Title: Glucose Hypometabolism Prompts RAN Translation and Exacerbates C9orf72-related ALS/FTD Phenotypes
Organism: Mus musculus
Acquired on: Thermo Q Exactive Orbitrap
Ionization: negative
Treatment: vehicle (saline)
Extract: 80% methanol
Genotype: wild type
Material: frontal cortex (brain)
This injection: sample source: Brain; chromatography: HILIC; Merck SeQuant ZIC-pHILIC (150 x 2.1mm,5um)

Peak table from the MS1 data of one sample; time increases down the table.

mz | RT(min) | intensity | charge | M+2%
122.025 | 9.63 | 1.4e5 | - | -
211.039 | 9.63 | 1.3e5 | - | -
341.149 | 9.63 | 7.7e4 | - | -
288.051 | 9.63 | 6.4e4 | - | -
88.045 | 9.63 | 5.9e4 | - | -
130.078 | 9.63 | 5.6e4 | - | -
185.082 | 9.63 | 4.5e4 | - | -
149.024 | 9.63 | 3.3e4 | - | -
130.052 | 9.65 | 2.5e5 | - | -
152.044 | 9.65 | 1.2e5 | - | -
215.114 | 9.65 | 8.2e4 | - | -
248.071 | 9.65 | 7.3e4 | - | -
112.056 | 9.65 | 4.0e4 | - | -
112.047 | 9.65 | 3.5e4 | - | -
214.044 | 9.65 | 2.6e4 | - | -
138.987 | 9.65 | 2.5e4 | - | -
136.007 | 9.65 | 2.5e4 | - | -
125.044 | 9.65 | 2.2e4 | - | -
360.010 | 9.67 | 1.3e5 | - | -
304.027 | 9.69 | 1.0e5 | - | -
220.082 | 9.69 | 7.5e4 | - | -
143.071 | 9.69 | 5.6e4 | - | -
359.150 | 9.69 | 5.1e4 | - | -
807.391 | 9.69 | 3.8e4 | - | -
122.072 | 9.69 | 3.6e4 | - | -
166.062 | 9.69 | 3.3e4 | - | -
326.109 | 9.69 | 3.3e4 | - | -
98.007 | 9.69 | 3.2e4 | - | -
112.083 | 9.69 | 2.3e4 | - | -
169.050 | 9.69 | 2.2e4 | - | -
125.018 | 9.71 | 3.1e5 | - | -
214.039 | 9.71 | 8.5e4 | - | -
676.321 | 9.71 | 7.6e4 | - | -
302.054 | 9.71 | 5.5e4 | - | -
249.120 | 9.71 | 4.0e4 | - | -
378.072 | 9.71 | 3.3e4 | - | -
161.056 | 9.73 | 3.3e5 | - | -
189.040 | 9.73 | 2.6e5 | - | -
228.081 | 9.73 | 2.2e5 | 1 | -
306.100 | 9.73 | 1.9e5 | - | -
341.120 | 9.73 | 6.1e4 | - | -
113.048 | 9.73 | 5.7e4 | - | -
378.104 | 9.73 | 5.5e4 | - | -
298.132 | 9.73 | 4.4e4 | - | -
166.051 | 9.73 | 4.0e4 | - | -
96.020 | 9.73 | 3.7e4 | - | -
97.004 | 9.73 | 3.5e4 | - | -
698.303 | 9.73 | 3.0e4 | - | -
300.002 | 9.73 | 2.6e4 | - | -
138.031 | 9.73 | 2.4e4 | - | -
119.000 | 9.73 | 2.4e4 | - | -
141.055 | 9.73 | 2.2e4 | - | -
74.025 | 9.75 | 3.2e5 | - | -
309.094 | 9.75 | 3.0e5 | 1 | -
328.078 | 9.75 | 1.2e5 | - | -
379.068 | 9.75 | 1.1e5 | - | -
245.114 | 9.75 | 9.4e4 | - | -
125.047 | 9.75 | 8.7e4 | - | -
169.007 | 9.75 | 5.0e4 | - | -
305.103 | 9.75 | 4.9e4 | - | -
201.077 | 9.75 | 4.0e4 | - | -
154.051 | 9.75 | 3.6e4 | - | -
184.028 | 9.75 | 3.5e4 | - | -
238.050 | 9.75 | 3.3e4 | - | -
100.012 | 9.75 | 3.1e4 | - | -
318.012 | 9.75 | 2.9e4 | - | -
381.132 | 9.75 | 2.6e4 | - | -
157.061 | 9.75 | 2.1e4 | - | -
208.985 | 9.77 | 3.5e5 | - | -
108.020 | 9.77 | 2.3e5 | - | -
110.036 | 9.77 | 1.7e5 | - | -
72.009 | 9.77 | 1.6e5 | - | -
212.023 | 9.77 | 1.3e5 | 1 | -
210.983 | 9.77 | 1.1e5 | - | -
237.124 | 9.77 | 8.5e4 | - | -
253.031 | 9.77 | 8.2e4 | - | -
545.252 | 9.77 | 7.3e4 | - | -
358.135 | 9.77 | 7.1e4 | - | -
119.048 | 9.77 | 7.0e4 | - | -
276.018 | 9.77 | 6.2e4 | - | -
188.020 | 9.77 | 5.0e4 | - | -
176.056 | 9.77 | 4.3e4 | - | -
128.046 | 9.77 | 4.2e4 | - | -
170.043 | 9.77 | 4.2e4 | - | -
215.092 | 9.77 | 3.8e4 | - | -
95.014 | 9.77 | 3.4e4 | - | -
589.216 | 9.77 | 3.2e4 | - | -
227.092 | 9.77 | 3.1e4 | - | -
122.033 | 9.77 | 3.0e4 | - | -
262.056 | 9.77 | 2.8e4 | - | -
259.104 | 9.77 | 2.8e4 | - | -
191.010 | 9.77 | 2.8e4 | - | -
172.025 | 9.77 | 2.6e4 | - | -
238.108 | 9.77 | 2.5e4 | - | -
567.233 | 9.77 | 2.4e4 | - | -
127.997 | 9.77 | 2.4e4 | - | -
168.030 | 9.77 | 2.3e4 | - | -
85.029 | 9.79 | 2.3e5 | - | -
283.068 | 9.79 | 1.7e5 | - | -
226.012 | 9.79 | 1.3e5 | - | -
436.164 | 9.79 | 1.2e5 | - | -
268.103 | 9.79 | 1.0e5 | - | -
100.004 | 9.79 | 9.9e4 | - | -
125.024 | 9.79 | 9.1e4 | - | -
346.089 | 9.79 | 9.0e4 | - | -
118.047 | 9.79 | 9.0e4 | - | -
83.014 | 9.79 | 6.1e4 | - | -
188.067 | 9.79 | 6.0e4 | - | -
162.041 | 9.79 | 4.3e4 | - | -
367.171 | 9.79 | 3.7e4 | - | -
128.040 | 9.79 | 2.9e4 | - | -
445.082 | 9.79 | 2.5e4 | - | -
311.109 | 9.81 | 3.1e5 | 1 | -
141.980 | 9.81 | 2.5e5 | - | -
242.016 | 9.81 | 1.6e5 | - | -
200.023 | 9.81 | 1.4e5 | - | -
307.114 | 9.81 | 1.2e5 | - | -
122.976 | 9.81 | 9.1e4 | - | -
72.993 | 9.81 | 7.1e4 | - | -
135.023 | 9.81 | 6.3e4 | - | -
159.041 | 9.81 | 6.0e4 | - | -
118.017 | 9.81 | 5.6e4 | - | -
228.009 | 9.81 | 4.8e4 | - | -
88.019 | 9.81 | 4.6e4 | - | -
305.062 | 9.81 | 4.6e4 | - | -
293.015 | 9.81 | 4.6e4 | - | -
424.153 | 9.81 | 3.9e4 | - | -
335.066 | 9.81 | 3.8e4 | - | -
294.013 | 9.81 | 3.8e4 | - | -
284.044 | 9.81 | 3.3e4 | - | -
309.131 | 9.81 | 3.3e4 | - | -
197.032 | 9.81 | 3.1e4 | - | -
280.067 | 9.81 | 2.5e4 | - | -
217.071 | 9.81 | 2.2e4 | - | -
71.014 | 9.83 | 3.0e5 | - | -
206.030 | 9.83 | 2.6e5 | - | -
323.079 | 9.83 | 2.2e5 | - | -
271.102 | 9.83 | 1.7e5 | - | -
166.018 | 9.83 | 1.1e5 | - | -
187.108 | 9.83 | 1.1e5 | - | -
200.053 | 9.83 | 6.7e4 | - | -
155.059 | 9.83 | 6.2e4 | - | -
365.116 | 9.83 | 5.1e4 | - | -
322.082 | 9.83 | 4.9e4 | - | -
125.900 | 9.83 | 4.3e4 | - | -
236.953 | 9.83 | 3.2e4 | - | -
87.045 | 9.83 | 2.8e4 | - | -
179.048 | 9.83 | 2.3e4 | - | -
174.992 | 9.85 | 4.8e4 | - | -
277.104 | 9.85 | 3.3e4 | - | -
223.082 | 9.85 | 3.0e4 | - | -
235.953 | 9.87 | 2.7e5 | - | -
184.061 | 9.87 | 7.4e4 | - | -
393.070 | 9.87 | 7.0e4 | - | -
305.011 | 9.87 | 5.8e4 | - | -
315.984 | 9.87 | 5.2e4 | - | -
139.007 | 9.87 | 3.9e4 | - | -
115.076 | 9.87 | 3.7e4 | - | -
165.067 | 9.87 | 3.3e4 | - | -
144.077 | 9.87 | 3.3e4 | - | -
155.071 | 9.87 | 2.7e4 | - | -
330.024 | 9.87 | 2.6e4 | - | -
250.021 | 9.87 | 2.1e4 | - | -
158.126 | 9.87 | 2.0e4 | - | -
239.003 | 9.89 | 2.4e5 | - | -
334.991 | 9.89 | 2.3e5 | - | -
316.980 | 9.89 | 2.2e5 | 1 | -
309.046 | 9.89 | 2.0e5 | 1 | -
328.027 | 9.89 | 1.7e5 | - | -
279.052 | 9.89 | 7.4e4 | - | -
140.986 | 9.89 | 6.9e4 | - | -
326.072 | 9.89 | 6.5e4 | - | -
310.991 | 9.89 | 6.2e4 | - | -
288.075 | 9.89 | 6.1e4 | - | -
87.020 | 9.89 | 3.2e4 | - | -
194.996 | 9.89 | 2.8e4 | - | -
314.055 | 9.89 | 2.3e4 | - | -
148.044 | 9.89 | 2.2e4 | - | -
375.114 | 9.89 | 2.1e4 | - | -
155.008 | 9.89 | 2.0e4 | - | -
386.972 | 9.91 | 2.5e5 | 1 | -
309.994 | 9.91 | 8.7e4 | - | -
154.947 | 9.91 | 7.6e4 | - | -
120.012 | 9.91 | 7.0e4 | - | -
313.931 | 9.91 | 6.9e4 | - | -
333.995 | 9.91 | 6.4e4 | - | -
120.035 | 9.91 | 5.4e4 | - | -
119.039 | 9.91 | 3.7e4 | - | -
369.993 | 9.91 | 3.5e4 | - | -
394.957 | 9.91 | 3.5e4 | - | -
86.025 | 9.91 | 3.5e4 | - | -
237.008 | 9.91 | 3.4e4 | - | -
143.021 | 9.91 | 2.9e4 | - | -
406.902 | 9.91 | 2.8e4 | - | -
271.067 | 9.91 | 2.8e4 | - | -
99.045 | 9.91 | 2.5e4 | - | -
191.067 | 9.93 | 1.5e5 | - | -
160.061 | 9.93 | 4.4e4 | - | -
398.094 | 9.93 | 3.8e4 | - | -
236.065 | 9.93 | 3.4e4 | - | -
